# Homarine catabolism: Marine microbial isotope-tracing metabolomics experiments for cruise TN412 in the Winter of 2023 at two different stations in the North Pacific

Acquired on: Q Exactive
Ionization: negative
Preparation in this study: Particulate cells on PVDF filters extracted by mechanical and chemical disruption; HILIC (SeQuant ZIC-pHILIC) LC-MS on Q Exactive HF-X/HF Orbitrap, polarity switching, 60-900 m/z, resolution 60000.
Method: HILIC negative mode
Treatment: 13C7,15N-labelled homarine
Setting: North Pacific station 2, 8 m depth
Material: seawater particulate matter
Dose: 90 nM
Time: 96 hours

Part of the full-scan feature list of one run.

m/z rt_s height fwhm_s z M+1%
121.029 491 8.5e4 18 - -
239.140 491 5.7e4 24 - -
126.986 492 4.4e5 4 - -
266.090 493 5.8e4 13 - -
78.918 493 5.4e4 24 - -
208.612 494 8.5e4 6 - -
417.229 494 7.9e4 15 - -
295.119 494 4.9e4 10 - -
79.956 495 5.7e5 5 - -
148.043 495 8.6e4 17 - -
161.045 495 4.1e5 36 - -
208.110 495 1.4e5 15 - -
122.975 496 2.0e5 5 - -
129.038 496 1.6e5 13 - -
93.972 496 5.0e4 24 - -
141.001 497 8.9e4 61 - -
151.039 497 5.3e4 15 - -
99.055 497 5.1e4 12 - -
61.001 498 4.2e5 59 - -
150.016 498 6.7e4 13 - -
125.990 499 3.1e5 23 - -
243.100 499 5.3e4 6 - -
103.039 500 2.4e5 16 - -
144.957 500 2.0e5 26 - -
420.954 500 7.6e4 20 - -
129.032 500 6.7e4 9 - -
119.048 500 6.4e4 22 - -
146.972 501 2.8e5 24 - -
213.089 501 9.1e4 8 - -
61.027 501 8.4e4 45 - -
213.074 502 1.5e5 29 - -
147.056 502 5.3e4 16 - -
356.929 502 5.0e4 12 - -
135.030 503 1.7e5 22 - -
294.954 503 1.3e5 11 - -
138.019 503 7.5e4 12 - -
127.990 503 5.4e4 19 - -
176.057 503 4.8e4 11 - -
267.074 504 4.4e5 12 1 13
61.002 504 1.7e5 8 - -
164.971 505 9.1e4 23 - -
76.987 506 3.0e5 5 - -
122.975 506 1.9e5 19 - -
134.059 506 5.8e4 7 - -
186.965 507 1.3e5 28 - -
393.073 507 5.2e4 9 - -
204.964 507 5.1e4 15 - -
109.005 507 7.3e4 7 - -
139.016 508 2.8e5 12 - -
61.998 508 1.1e5 146 - -
121.059 508 8.9e4 29 - -
274.968 508 7.1e4 19 - -
336.079 509 5.1e4 17 - -
298.957 509 4.8e4 17 - -
81.952 510 7.6e4 21 - -
124.965 511 5.2e4 6 - -
212.236 511 5.0e4 16 - -
61.017 512 4.9e5 7 - -
107.037 512 1.2e5 52 - -
204.089 512 1.0e5 6 - -
125.063 512 7.0e4 10 - -
74.993 513 3.5e5 51 - -
184.007 513 6.2e4 15 - -
182.047 513 4.9e4 4 - -
252.938 514 9.9e4 29 - -
61.006 514 7.0e4 5 - -
292.930 514 6.7e4 9 - -
203.082 515 1.7e5 15 - -
316.936 515 1.0e5 16 - -
93.028 515 5.1e4 53 - -
209.969 516 1.1e5 27 - -
136.039 516 5.4e4 11 - -
172.051 517 5.1e4 15 - -
162.048 519 4.9e4 6 - -
119.060 520 2.0e5 67 - -
138.019 520 5.7e4 52 - -
100.039 521 1.3e5 14 - -
150.016 521 5.6e4 16 - -
65.997 522 5.2e5 7 - -
74.024 522 2.6e5 41 - -
114.019 522 1.9e5 19 - -
110.043 522 1.4e5 18 - -
113.035 522 1.2e5 18 - -
96.008 522 1.1e5 14 - -
76.003 522 1.0e5 25 - -
125.071 522 6.8e4 22 - -
229.084 522 6.5e4 6 - -
137.054 522 5.4e4 31 - -
97.003 522 5.3e4 22 - -
178.073 522 5.0e4 8 - -
151.070 522 5.0e4 10 - -
61.001 524 2.6e5 4 - -
152.986 524 9.2e4 21 - -
294.904 528 9.3e4 15 - -
146.045 528 9.1e4 9 - -
222.915 528 5.7e4 18 - -
242.078 528 1.7e5 13 - -
74.993 529 4.5e5 16 - -
312.902 529 6.5e4 21 - -
180.052 530 6.3e4 14 - -
61.036 531 7.7e4 41 - -
334.897 531 6.9e4 30 - -
173.083 532 5.2e5 4 - -
146.071 532 5.1e5 4 - -
144.056 532 5.1e5 7 - -
189.078 532 5.0e5 4 - -
149.046 532 4.6e5 4 - -
138.066 532 4.4e5 20 - -
172.062 532 4.3e5 4 1 12
93.008 532 4.2e5 19 - -
134.071 532 4.1e5 4 - -
198.078 532 3.7e5 5 - -
96.056 532 3.7e5 50 - -
202.073 532 3.7e5 4 - -
135.067 532 3.6e5 4 - -
108.056 532 3.5e5 4 - -
67.029 532 3.3e5 14 - -
200.094 532 3.3e5 4 - -
119.024 532 3.1e5 4 - -
160.062 532 2.9e5 4 - -
161.083 532 2.8e5 5 - -
213.089 532 2.8e5 5 - -
146.035 532 2.8e5 7 - -
190.073 532 2.6e5 7 - -
174.078 532 2.5e5 5 - -
125.035 532 2.5e5 35 - -
201.078 532 2.3e5 4 - -
225.089 532 2.2e5 4 - -
158.046 532 2.1e5 4 - -
156.056 532 2.1e5 5 - -
228.089 532 2.1e5 4 - -
183.067 532 2.0e5 7 - -
158.072 532 2.0e5 4 - -
117.020 532 2.0e5 6 - -
166.061 532 2.0e5 5 - -
191.093 532 2.0e5 4 - -
165.078 532 1.9e5 15 - -
94.004 532 1.8e5 4 - -
162.078 532 1.8e5 15 - -
164.046 532 1.7e5 5 - -
179.057 532 1.7e5 4 - -
164.082 532 1.7e5 28 - -
178.062 532 1.7e5 4 - -
210.078 532 1.7e5 8 - -
151.062 532 1.6e5 4 - -
188.057 532 1.6e5 4 - -
213.074 532 1.5e5 9 - -
214.081 532 1.5e5 98 - -
191.057 532 1.4e5 4 - -
203.093 532 1.4e5 19 - -
139.050 532 1.4e5 8 - -
98.035 532 1.4e5 12 - -
204.089 532 1.3e5 11 - -
230.105 532 1.3e5 5 - -
205.073 532 1.3e5 4 - -
176.082 532 1.3e5 4 - -
113.035 532 1.3e5 34 - -
199.073 532 1.3e5 7 - -
169.051 532 1.2e5 8 - -
151.050 532 1.2e5 4 - -
158.035 532 1.2e5 5 - -
211.074 532 1.2e5 5 - -
188.093 532 1.2e5 16 - -
241.085 532 1.1e5 7 - -
119.048 532 1.1e5 7 - -
155.036 532 1.1e5 4 - -
201.089 532 1.1e5 5 - -
218.105 532 1.0e5 6 - -
176.057 532 1.0e5 12 - -
182.047 532 1.0e5 6 - -
200.057 532 1.0e5 9 - -
237.089 532 1.0e5 7 - -
137.071 532 1.0e5 5 - -
149.082 532 1.0e5 8 - -
123.067 532 9.8e4 9 - -
135.019 532 9.4e4 4 - -
223.073 532 8.6e4 6 - -
124.059 532 8.4e4 8 - -
180.077 532 8.0e4 38 - -
192.089 532 7.9e4 4 - -
172.051 532 7.9e4 5 - -
226.073 532 7.8e4 8 - -
108.032 532 7.8e4 5 - -
154.061 532 7.7e4 7 - -
93.020 532 7.5e4 5 - -
141.066 532 7.4e4 5 - -
232.084 532 7.2e4 7 - -
224.094 532 7.1e4 18 - -
112.051 532 7.1e4 6 - -
215.094 532 7.1e4 5 - -
176.093 532 7.1e4 12 - -
179.093 532 6.8e4 40 - -
177.041 532 6.8e4 5 - -
257.116 532 6.7e4 6 - -
149.035 532 6.6e4 16 - -
187.081 532 6.5e4 13 - -
203.057 532 6.5e4 39 - -
207.088 532 6.3e4 27 - -
218.068 532 5.9e4 13 - -
165.041 532 5.8e4 9 - -
100.003 532 5.8e4 26 - -
168.077 532 5.7e4 9 - -
164.057 532 5.6e4 6 - -
251.105 532 5.6e4 39 - -
215.069 532 5.6e4 17 - -
92.013 532 5.3e4 12 - -
190.062 532 5.3e4 20 - -
103.029 532 5.1e4 43 - -
81.045 535 5.4e5 10 - -
154.947 535 6.3e4 34 - -
103.998 535 5.1e4 33 - -
172.957 536 1.1e5 32 - -
185.046 537 5.8e4 16 - -
107.037 538 8.2e4 10 - -
139.016 539 1.5e5 20 - -
206.046 539 5.8e4 21 - -
160.097 540 8.0e4 12 - -
133.015 541 6.0e4 11 - -
76.969 542 4.2e5 304 - -
150.041 542 4.1e5 11 - -
151.039 542 6.0e4 12 - -
126.904 543 7.2e4 27 - -
185.022 544 1.7e5 9 - -
172.023 544 6.6e4 11 - -
95.979 546 1.7e5 167 - -
93.045 546 1.0e5 14 - -
243.062 546 7.1e4 11 - -
179.057 547 2.2e5 4 - -
84.019 547 2.1e5 4 - -
162.959 547 2.1e5 43 - -
228.932 547 2.0e5 40 - -
166.957 547 1.7e5 4 - -
166.062 547 1.5e5 15 - -
156.942 547 1.2e5 11 - -
223.074 547 8.0e4 9 - -
255.100 547 6.1e4 28 - -
197.083 547 5.5e4 18 - -
93.018 547 5.1e4 16 - -
61.002 548 1.4e5 7 - -
102.055 548 1.2e5 38 - -
305.018 549 2.7e5 12 - -
116.928 549 2.3e5 45 - -
190.062 549 5.3e4 12 - -
61.017 550 1.7e5 7 - -
132.983 550 5.0e4 28 - -
122.967 551 5.3e5 4 - -
188.939 551 2.6e5 16 - -
179.057 551 2.0e5 4 - -
140.965 551 1.8e5 39 - -
94.040 551 1.6e5 4 - -
127.050 551 1.4e5 13 - -
109.051 551 9.7e4 10 - -
141.066 551 9.5e4 10 - -
176.046 551 9.1e4 5 - -
115.050 551 8.3e4 32 - -
72.992 551 7.9e4 36 - -
132.019 551 7.8e4 12 - -
224.094 551 7.0e4 8 - -
83.043 551 6.5e4 10 - -
187.073 551 6.0e4 14 - -
126.030 551 6.0e4 37 - -
139.062 551 5.9e4 28 - -
99.055 551 5.8e4 45 - -
217.073 551 5.8e4 10 - -
222.915 551 5.7e4 13 - -
165.041 551 5.4e4 11 - -
218.068 551 4.9e4 14 - -
149.035 551 4.9e4 17 - -
87.044 552 2.8e5 141 - -
246.930 552 1.1e5 39 - -
180.958 554 1.6e5 40 - -
144.975 554 5.6e4 48 - -
116.071 555 3.5e5 15 - -
150.030 555 1.2e5 9 - -
76.990 555 1.0e5 38 - -
107.037 555 9.0e4 6 - -
73.016 555 7.3e4 15 - -
115.014 557 6.0e4 48 - -
61.036 557 6.5e4 11 - -
61.002 559 2.7e5 5 - -
74.024 559 1.8e5 5 - -
96.976 559 1.3e5 95 - -
165.894 560 7.7e4 6 - -
163.896 560 6.4e4 6 - -
123.019 563 1.1e5 37 - -
87.008 563 6.6e4 31 - -
61.998 564 1.2e5 63 - -
132.019 564 5.6e4 5 - -
118.910 565 6.2e4 12 - -
213.074 566 1.5e5 13 - -
301.683 566 8.5e4 33 - -
230.952 566 5.7e4 8 - -
138.022 567 6.7e4 9 - -
119.035 567 6.0e4 11 - -
260.741 568 2.8e5 15 - -
61.001 568 2.4e5 14 - -
252.884 568 1.5e5 26 - -
80.954 568 8.6e4 10 - -
61.017 569 5.0e5 9 - -
152.995 569 4.5e5 11 - -
375.605 569 4.2e5 4 - -
373.607 569 2.5e5 4 - -
377.603 569 1.8e5 5 - -
91.021 569 1.7e5 289 - -
196.062 569 1.2e5 13 - -
240.992 569 1.2e5 18 - -
284.733 569 1.1e5 20 - -
120.908 569 7.9e4 29 - -
123.030 569 5.8e4 11 - -
78.954 570 8.7e4 10 - -
162.840 571 1.4e5 11 - -
263.740 571 9.6e4 17 - -
123.780 571 5.9e4 12 - -
265.922 572 2.7e5 11 - -
300.685 572 1.9e5 35 - -
286.731 572 1.2e5 17 - -
160.842 573 3.0e5 14 - -
263.924 573 1.2e5 14 - -
61.027 573 8.8e4 39 - -
177.869 573 8.2e4 9 - -
340.819 573 7.6e4 8 - -
72.008 573 6.5e4 5 - -
151.025 574 4.3e5 23 - -
256.910 574 2.2e5 11 - -
258.908 574 1.9e5 9 - -
338.822 574 1.6e5 7 - -
92.032 574 1.1e5 26 - -
131.043 574 8.4e4 9 - -
151.051 574 8.3e4 6 - -
61.005 574 7.5e4 29 - -
137.054 574 5.8e4 6 - -
124.059 574 5.1e4 8 - -
97.040 575 2.7e5 16 - -
104.024 575 1.7e5 6 - -
267.920 575 1.6e5 10 - -
110.043 575 1.6e5 42 - -
79.029 575 1.1e5 17 - -
137.046 575 1.1e5 28 - -
61.017 576 3.1e5 11 - -
61.115 576 2.0e5 48 - -
302.683 577 5.5e5 36 - -
74.024 577 2.7e5 48 - -
152.046 577 1.7e5 17 - -
122.071 577 1.5e5 13 - -
117.020 577 1.3e5 21 - -
94.913 577 1.0e5 19 - -
76.003 577 8.6e4 38 - -
307.679 577 8.5e4 22 - -
96.911 577 7.6e4 31 - -
149.054 577 7.5e4 12 - -
61.037 577 7.5e4 22 - -
181.842 577 7.4e4 13 - -
80.903 577 7.2e4 7 - -
222.765 577 6.9e4 29 - -
125.071 577 6.3e4 30 - -
169.098 577 6.1e4 44 - -
73.016 577 6.0e4 66 - -
254.882 578 1.6e5 17 - -
158.844 578 1.4e5 14 - -
61.004 578 6.9e4 14 - -
61.001 579 4.7e5 17 - -
303.681 579 1.4e5 32 - -
218.896 579 1.0e5 12 - -
80.929 579 8.7e4 15 - -
135.944 579 6.8e4 50 - -
306.678 579 5.5e5 36 - -
178.843 579 5.0e5 24 - -
180.841 579 4.7e5 25 - -
305.680 579 9.8e4 34 - -
230.952 579 7.8e4 7 - -
412.148 579 7.7e4 8 - -
138.019 579 6.1e4 9 - -
90.970 581 5.7e5 74 - -
375.605 581 4.8e5 5 - -
114.055 581 3.9e5 11 - -
108.019 581 3.8e5 28 - -
294.689 581 3.5e5 4 - -
138.066 581 3.4e5 65 - -
296.687 581 3.4e5 4 - -
122.967 581 2.8e5 5 - -
160.062 581 2.8e5 4 - -
160.051 581 2.7e5 6 - -
187.062 581 2.7e5 4 - -
184.062 581 2.5e5 4 - -
137.035 581 2.4e5 21 - -
173.046 581 2.4e5 6 - -
216.089 581 2.4e5 5 - -
89.013 581 2.2e5 17 - -
185.083 581 2.0e5 8 - -
179.057 581 1.9e5 9 - -
174.067 581 1.6e5 7 - -
120.019 581 1.5e5 7 - -
143.035 581 1.5e5 5 - -
151.062 581 1.4e5 4 - -
204.089 581 1.4e5 5 - -
142.040 581 1.4e5 33 - -
193.073 581 1.4e5 18 - -
239.105 581 1.4e5 11 - -
94.040 581 1.3e5 9 - -
298.685 581 1.3e5 18 - -
